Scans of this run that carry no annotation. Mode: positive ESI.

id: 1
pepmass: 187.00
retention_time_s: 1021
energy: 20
moz: [105.00]
rel: [999]

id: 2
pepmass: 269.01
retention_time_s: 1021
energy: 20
moz: [105.00, 187.00]
rel: [999, 100]

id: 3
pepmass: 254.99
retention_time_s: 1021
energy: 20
moz: [105.00, 90.98]
rel: [999, 241]

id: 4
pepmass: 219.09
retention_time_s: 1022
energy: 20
moz: [98.98, 219.09, 159.06]
rel: [999, 968, 811]

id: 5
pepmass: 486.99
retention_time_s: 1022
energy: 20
moz: [254.99, 105.00, 269.01, 187.00, 419.00]
rel: [999, 959, 956, 927, 659]

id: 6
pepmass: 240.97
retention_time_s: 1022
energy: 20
moz: [90.98, 105.00]
rel: [999, 860]

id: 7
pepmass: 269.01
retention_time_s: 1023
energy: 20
moz: [105.00, 187.00, 106.00]
rel: [999, 98, 29]

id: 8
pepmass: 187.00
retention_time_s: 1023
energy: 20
moz: [105.00, 106.00]
rel: [999, 28]

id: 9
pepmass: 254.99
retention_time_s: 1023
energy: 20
moz: [105.00, 90.98, 172.99, 187.00]
rel: [999, 270, 70, 66]

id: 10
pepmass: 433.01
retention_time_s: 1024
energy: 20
moz: [105.00, 269.00, 187.00, 270.01, 188.01, 351.01, 106.00, 219.09]
rel: [999, 752, 599, 53, 30, 23, 22, 22]

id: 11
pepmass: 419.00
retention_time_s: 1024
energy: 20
moz: [105.00, 187.00, 269.01, 254.99, 172.98, 90.98]
rel: [999, 457, 400, 334, 124, 105]

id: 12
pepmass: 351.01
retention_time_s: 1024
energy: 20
moz: [105.00, 187.00, 269.00]
rel: [999, 419, 293]

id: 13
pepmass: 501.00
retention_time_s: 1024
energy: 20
moz: [269.01, 187.00, 105.00, 254.99, 419.00, 433.01, 351.01, 336.99, 172.99, 270.01, 501.00]
rel: [999, 789, 679, 476, 428, 176, 130, 101, 98, 95, 85]

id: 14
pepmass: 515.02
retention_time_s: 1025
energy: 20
moz: [269.00, 187.00, 433.01, 105.00, 351.01, 515.02, 270.01, 434.02, 188.01]
rel: [999, 575, 409, 336, 153, 60, 59, 40, 33]

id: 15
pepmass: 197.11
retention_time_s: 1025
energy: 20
moz: [179.10, 180.08, 137.07]
rel: [999, 812, 781]

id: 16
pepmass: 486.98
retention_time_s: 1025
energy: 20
moz: [187.00, 105.00, 254.99, 269.00, 172.99, 419.00, 404.99]
rel: [999, 899, 759, 704, 394, 280, 243]

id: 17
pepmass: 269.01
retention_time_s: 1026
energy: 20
moz: [105.00, 187.00]
rel: [999, 99]

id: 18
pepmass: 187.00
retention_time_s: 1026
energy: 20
moz: [105.00, 106.00]
rel: [999, 43]

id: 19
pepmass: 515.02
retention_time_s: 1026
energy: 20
moz: [269.00, 187.00, 433.01, 105.00, 351.01, 515.02, 270.01, 434.02, 188.00]
rel: [999, 564, 422, 361, 121, 61, 59, 49, 21]

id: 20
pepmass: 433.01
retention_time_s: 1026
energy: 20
moz: [105.00, 269.00, 187.00, 270.01, 188.01]
rel: [999, 780, 576, 50, 25]

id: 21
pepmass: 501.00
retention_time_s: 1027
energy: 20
moz: [269.01, 187.00, 105.00, 254.99, 419.00, 433.01, 172.99, 351.01, 270.01, 336.99, 501.00, 90.98, 420.00, 188.00]
rel: [999, 914, 631, 561, 353, 188, 149, 115, 105, 98, 63, 58, 44, 38]

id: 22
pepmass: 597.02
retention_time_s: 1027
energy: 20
moz: [269.01, 433.01, 515.02, 187.00, 105.00, 351.01, 434.02, 270.01, 597.02, 516.02]
rel: [999, 520, 281, 241, 113, 73, 62, 62, 55, 46]

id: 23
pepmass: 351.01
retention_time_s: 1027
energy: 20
moz: [105.00, 187.00, 269.01]
rel: [999, 378, 252]

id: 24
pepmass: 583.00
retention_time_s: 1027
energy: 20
moz: [269.01, 419.00, 187.00, 254.99, 433.01, 501.00, 105.00, 515.02, 270.01, 351.01, 172.98, 502.00, 583.01, 420.00, 434.02, 336.99, 255.99]
rel: [999, 355, 342, 342, 244, 241, 192, 131, 96, 73, 48, 45, 44, 36, 36, 34, 32]

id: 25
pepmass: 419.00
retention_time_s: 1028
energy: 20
moz: [105.00, 187.00, 269.01, 254.99, 172.99, 90.98, 188.00]
rel: [999, 486, 401, 320, 124, 76, 32]

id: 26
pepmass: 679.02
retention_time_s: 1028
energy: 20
moz: [515.02, 269.01, 433.01, 679.02, 351.01, 516.02, 597.02, 434.01, 187.00, 270.01, 105.00, 517.02]
rel: [999, 939, 727, 233, 180, 159, 102, 97, 89, 58, 55, 31]

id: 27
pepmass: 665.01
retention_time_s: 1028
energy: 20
moz: [269.01, 501.00, 515.02, 433.01, 254.99, 419.00, 665.01, 351.01, 187.00, 583.00, 502.00, 105.00, 336.99, 270.01, 516.02]
rel: [999, 430, 412, 330, 254, 198, 173, 127, 118, 76, 73, 72, 57, 55, 53]

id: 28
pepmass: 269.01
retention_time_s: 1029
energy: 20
moz: [105.00, 187.00, 106.00]
rel: [999, 85, 21]

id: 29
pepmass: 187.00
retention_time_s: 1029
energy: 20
moz: [105.00, 106.00]
rel: [999, 30]

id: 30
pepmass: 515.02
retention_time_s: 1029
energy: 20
moz: [269.01, 187.00, 433.01, 105.00, 351.01, 515.02, 270.01, 434.02, 188.00]
rel: [999, 608, 494, 392, 153, 77, 69, 48, 28]

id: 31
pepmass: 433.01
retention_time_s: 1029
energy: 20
moz: [105.00, 269.01, 187.00, 270.01, 188.01, 106.00, 351.01, 433.01]
rel: [999, 787, 603, 50, 29, 22, 22, 21]

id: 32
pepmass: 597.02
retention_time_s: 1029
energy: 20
moz: [269.01, 433.01, 515.02, 187.00, 105.00, 270.01, 351.01, 434.02, 516.02, 597.02]
rel: [999, 550, 366, 268, 136, 71, 60, 54, 52, 46]

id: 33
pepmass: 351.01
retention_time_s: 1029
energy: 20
moz: [105.00, 187.00, 269.01, 106.00]
rel: [999, 369, 232, 23]

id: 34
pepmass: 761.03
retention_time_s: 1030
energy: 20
moz: [433.01, 515.02, 269.01, 597.02, 761.03, 679.02, 351.01, 434.02, 598.03, 516.02, 187.00, 270.01, 680.03, 105.00]
rel: [999, 808, 741, 544, 287, 198, 123, 110, 96, 94, 53, 39, 35, 33]

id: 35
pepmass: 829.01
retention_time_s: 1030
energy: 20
moz: [515.02, 433.01, 501.00, 829.02, 269.01, 665.01, 679.02, 419.00, 583.00, 597.02, 666.01, 351.01, 516.02]
rel: [999, 813, 583, 554, 519, 340, 286, 252, 194, 161, 134, 130, 110]

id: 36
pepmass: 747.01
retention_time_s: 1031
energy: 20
moz: [269.00, 433.01, 515.02, 501.00, 583.00, 419.00, 597.02, 747.01, 254.99, 665.00, 351.01, 187.00, 434.02, 516.02, 679.03, 336.99]
rel: [999, 883, 664, 612, 487, 483, 306, 237, 225, 221, 153, 125, 117, 95, 93, 89]

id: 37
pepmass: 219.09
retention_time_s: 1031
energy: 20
moz: [219.09, 105.00, 159.06, 177.07]
rel: [999, 816, 306, 229]

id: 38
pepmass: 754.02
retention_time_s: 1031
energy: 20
moz: [515.02, 269.00, 433.01, 597.02, 501.00, 679.02, 187.00, 665.01, 583.00, 419.00, 516.02, 351.01, 434.01, 254.99, 747.02]
rel: [999, 919, 765, 318, 304, 191, 161, 155, 155, 153, 137, 128, 105, 100, 93]

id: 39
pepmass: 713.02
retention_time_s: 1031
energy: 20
moz: [269.01, 433.01, 515.02, 501.00, 419.00, 597.02, 187.00, 516.02, 351.01, 583.01, 679.03, 665.01, 254.99, 270.01, 598.02]
rel: [999, 830, 830, 302, 235, 203, 169, 156, 150, 137, 126, 125, 108, 90, 81]

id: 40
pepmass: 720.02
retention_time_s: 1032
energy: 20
moz: [269.00, 433.01, 515.02, 597.02, 351.01, 187.00, 679.02, 516.02, 434.02, 105.00, 598.03, 270.01]
rel: [999, 939, 869, 296, 264, 255, 177, 151, 125, 106, 77, 75]

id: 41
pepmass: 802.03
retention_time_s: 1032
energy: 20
moz: [515.02, 433.01, 269.01, 597.02, 679.02, 351.01, 761.03, 516.02, 434.01, 187.00]
rel: [999, 736, 586, 404, 279, 165, 153, 117, 85, 83]

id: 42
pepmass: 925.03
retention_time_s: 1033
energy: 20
moz: [515.02, 597.02, 433.01, 925.04, 679.02, 761.02, 269.01, 516.02, 843.03, 598.03]
rel: [999, 656, 559, 525, 414, 411, 264, 230, 212, 125]

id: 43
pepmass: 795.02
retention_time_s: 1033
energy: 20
moz: [515.02, 433.01, 269.00, 501.00, 679.03, 597.02, 351.01, 419.00, 665.01, 747.01, 761.03, 516.01, 583.01, 434.02]
rel: [999, 775, 766, 340, 219, 185, 156, 153, 137, 136, 131, 127, 119, 93]

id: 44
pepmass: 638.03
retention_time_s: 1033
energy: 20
moz: [269.01, 433.01, 515.02, 187.00, 597.02, 105.00, 351.01, 516.02, 270.01, 434.02, 598.02]
rel: [999, 550, 456, 228, 156, 138, 120, 77, 76, 55, 39]

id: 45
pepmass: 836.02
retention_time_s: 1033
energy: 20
moz: [515.02, 433.01, 269.01, 501.00, 597.02, 679.02, 665.01, 516.02, 419.00, 351.01, 829.02, 761.03, 583.00, 187.00, 747.02]
rel: [999, 626, 530, 264, 225, 218, 189, 139, 137, 125, 118, 116, 106, 92, 84]

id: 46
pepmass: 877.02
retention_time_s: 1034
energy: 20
moz: [515.01, 269.00, 433.01, 597.02, 761.03, 679.02, 501.00, 829.02, 516.02, 843.03]
rel: [999, 675, 633, 416, 284, 254, 241, 199, 188, 187]

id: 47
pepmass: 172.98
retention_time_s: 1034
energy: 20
moz: [70.07, 105.00, 90.98, 116.08, 130.10, 158.10]
rel: [999, 375, 342, 269, 135, 78]

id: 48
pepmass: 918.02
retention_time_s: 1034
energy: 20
moz: [515.02, 433.01, 269.00, 679.02, 597.03, 843.03, 501.00, 829.01, 516.02, 761.03, 665.01, 583.01]
rel: [999, 668, 559, 340, 312, 242, 217, 185, 166, 159, 143, 128]

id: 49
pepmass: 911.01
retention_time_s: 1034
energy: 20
moz: [515.02, 433.01, 911.02, 597.02, 269.01, 501.00, 583.01, 665.00, 747.01, 679.03, 419.00]
rel: [999, 738, 669, 484, 430, 415, 369, 343, 330, 294, 249]

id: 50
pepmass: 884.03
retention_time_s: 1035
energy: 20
moz: [515.02, 433.01, 597.02, 269.01, 679.02, 843.03, 761.02, 516.02, 351.01]
rel: [999, 559, 376, 344, 334, 231, 226, 120, 96]

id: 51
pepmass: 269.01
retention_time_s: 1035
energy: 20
moz: [105.00, 187.00, 106.00]
rel: [999, 103, 23]

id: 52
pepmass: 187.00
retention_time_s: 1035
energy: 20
moz: [105.00, 106.00]
rel: [999, 24]

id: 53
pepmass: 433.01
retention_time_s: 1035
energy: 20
moz: [105.00, 269.01, 187.00, 270.01, 188.01, 106.00, 433.02]
rel: [999, 797, 635, 49, 31, 25, 23]

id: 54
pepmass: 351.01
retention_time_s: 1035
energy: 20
moz: [105.00, 187.00, 269.01]
rel: [999, 393, 234]

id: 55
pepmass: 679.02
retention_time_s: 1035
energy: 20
moz: [269.01, 515.02, 433.01, 679.02, 351.01, 187.00, 516.02, 597.02, 434.02, 105.00, 270.01, 517.02, 598.02, 435.02]
rel: [999, 875, 649, 213, 176, 117, 117, 110, 75, 69, 57, 31, 25, 20]

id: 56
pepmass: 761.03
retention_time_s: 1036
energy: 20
moz: [433.01, 515.02, 269.01, 597.02, 761.03, 679.02, 351.01, 516.02, 434.02, 598.02, 187.00, 270.01, 680.03, 517.02, 105.00, 599.03, 435.02]
rel: [999, 993, 785, 645, 345, 251, 185, 140, 115, 105, 91, 57, 55, 38, 36, 33, 26]

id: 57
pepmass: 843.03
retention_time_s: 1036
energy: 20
moz: [515.02, 433.01, 843.03, 679.03, 269.01, 597.02, 516.02, 351.01, 761.02, 434.02, 680.03, 598.02, 517.02, 762.03, 187.00]
rel: [999, 537, 388, 307, 227, 204, 149, 92, 89, 63, 58, 35, 32, 31, 26]

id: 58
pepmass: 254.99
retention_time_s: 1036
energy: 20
moz: [105.00, 90.98, 187.00, 172.99, 106.00]
rel: [999, 225, 58, 45, 27]

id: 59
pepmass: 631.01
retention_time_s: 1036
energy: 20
moz: [269.01, 433.01, 515.02, 187.00, 254.99, 105.00, 501.00, 419.00, 351.01, 597.02, 270.01, 583.00, 434.02, 516.02, 383.10]
rel: [999, 458, 321, 296, 183, 165, 160, 132, 120, 92, 81, 77, 67, 60, 50]

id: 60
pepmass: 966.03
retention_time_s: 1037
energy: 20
moz: [515.02, 597.02, 433.01, 679.02, 761.03, 843.04, 269.01, 925.04, 516.03, 844.03]
rel: [999, 552, 539, 372, 367, 362, 349, 311, 200, 122]

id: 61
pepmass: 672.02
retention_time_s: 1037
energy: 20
moz: [269.01, 433.01, 515.02, 501.00, 187.00, 351.01, 419.00, 105.00, 254.99, 597.02, 434.02, 516.02, 665.01, 583.00, 270.01]
rel: [999, 641, 628, 228, 225, 175, 169, 147, 130, 123, 92, 79, 79, 76, 72]

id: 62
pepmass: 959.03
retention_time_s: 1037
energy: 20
moz: [515.02, 433.01, 597.02, 679.03, 761.02, 843.04, 829.02, 269.01, 501.00, 665.01, 959.04]
rel: [999, 965, 437, 432, 405, 391, 332, 316, 224, 224, 213]

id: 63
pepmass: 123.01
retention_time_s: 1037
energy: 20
moz: [81.03]
rel: [999]

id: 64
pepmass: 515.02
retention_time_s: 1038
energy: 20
moz: [269.01, 187.00, 433.01, 105.00, 515.02, 351.01, 270.01, 434.02, 188.00]
rel: [999, 666, 426, 390, 113, 103, 59, 46, 32]

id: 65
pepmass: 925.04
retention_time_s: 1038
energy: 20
moz: [515.02, 433.01, 597.02, 925.03, 679.02, 761.03, 843.03, 269.00, 516.02, 598.02, 680.03, 844.04, 762.03, 517.02, 434.02, 351.01]
rel: [999, 487, 459, 374, 346, 288, 244, 168, 91, 90, 72, 66, 56, 53, 53, 42]

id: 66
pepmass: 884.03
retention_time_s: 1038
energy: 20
moz: [515.02, 433.01, 269.00, 679.02, 597.02, 843.03, 761.03, 516.02, 434.02, 351.01, 680.02, 598.03, 762.03]
rel: [999, 538, 359, 280, 271, 258, 235, 107, 88, 81, 76, 56, 44]

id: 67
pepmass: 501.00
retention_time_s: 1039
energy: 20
moz: [269.01, 187.00, 105.00, 254.99, 419.00, 433.01, 172.99, 351.01, 336.99, 270.01, 90.98, 501.00, 420.00]
rel: [999, 827, 642, 475, 341, 157, 117, 113, 85, 68, 53, 50, 31]

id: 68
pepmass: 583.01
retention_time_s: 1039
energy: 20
moz: [269.00, 419.00, 254.99, 187.00, 501.00, 433.01, 105.00, 515.02, 270.01, 351.01, 172.99, 434.02, 502.01, 583.01, 336.99, 420.00]
rel: [999, 318, 301, 291, 272, 255, 190, 92, 66, 48, 44, 36, 35, 26, 23, 23]

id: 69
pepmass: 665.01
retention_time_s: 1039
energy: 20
moz: [269.00, 501.00, 515.02, 433.01, 419.00, 254.99, 665.01, 351.01, 187.00, 583.00, 516.02, 502.01, 336.99, 270.01, 105.00, 597.02]
rel: [999, 536, 458, 327, 306, 224, 154, 139, 121, 91, 74, 71, 56, 54, 52, 45]

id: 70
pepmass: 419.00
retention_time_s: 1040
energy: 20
moz: [105.00, 187.00, 269.00, 254.99, 172.99, 90.98, 106.00, 188.00, 270.01]
rel: [999, 502, 410, 247, 100, 76, 26, 24, 23]

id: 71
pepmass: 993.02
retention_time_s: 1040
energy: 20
moz: [515.02, 679.02, 993.02, 829.01, 597.02, 665.01, 501.00, 433.01, 269.01, 843.03, 583.01, 747.01]
rel: [999, 645, 595, 517, 431, 375, 331, 326, 249, 219, 212, 206]

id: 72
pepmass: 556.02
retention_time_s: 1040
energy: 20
moz: [269.01, 187.00, 433.01, 105.00, 515.02, 351.01, 270.01, 516.02, 434.01, 188.00]
rel: [999, 456, 411, 370, 324, 88, 73, 44, 40, 23]

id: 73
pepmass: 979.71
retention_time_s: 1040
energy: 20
moz: [515.02, 433.01, 269.00, 679.03, 843.04, 597.02]
rel: [999, 450, 401, 309, 279, 273]

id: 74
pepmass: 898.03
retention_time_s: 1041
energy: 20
moz: [515.02, 433.01, 269.00, 597.02, 679.03, 761.02, 351.01]
rel: [999, 699, 645, 470, 406, 259, 233]

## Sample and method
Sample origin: Homo sapiens
Instrument: Bruker Impact II QqTOF
Preparation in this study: Serum extracted with methanol and methyl tert-butyl ether, polar phase reconstituted in acetonitrile/water; HILIC (SeQuant ZIC-pHILIC) LC-MS/MS on Bruker Impact II QqTOF, data-dependent acquisition, positive mode.
Sample: material: serum; clinical group: compensated NAFLD-related cirrhosis; method: HILIC; SeQuant ZIC-pHILIC Column; Bruker Impact II QqTOF; chromatography: HILIC; SeQuant ZIC-pHILIC Column
Project: Cirrhosis-related metabolomics study
